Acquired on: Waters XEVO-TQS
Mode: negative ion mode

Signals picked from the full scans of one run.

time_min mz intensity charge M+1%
24.43 237.949 2.6e6 - -
24.43 276.678 2.6e6 - -
24.48 185.007 3.5e6 - -
24.48 263.811 2.8e6 - -
24.52 277.190 2.8e6 - -
24.52 289.545 2.6e6 - -
24.52 170.731 2.3e6 - -
24.57 239.101 4.2e6 - -
24.57 233.276 3.4e6 - -
24.57 168.490 3.0e6 - -
24.57 285.832 2.9e6 - -
24.57 212.982 2.9e6 - -
24.57 227.194 2.7e6 - -
24.61 267.460 3.3e6 - -
24.61 150.949 3.2e6 - -
24.61 159.079 2.9e6 - -
24.61 285.896 2.8e6 - -
24.61 381.339 2.8e6 - -
24.65 196.850 3.2e6 - -
24.65 138.081 3.2e6 - -
24.70 267.908 3.8e6 - -
24.74 381.211 2.7e6 - -
24.74 274.758 2.5e6 - -
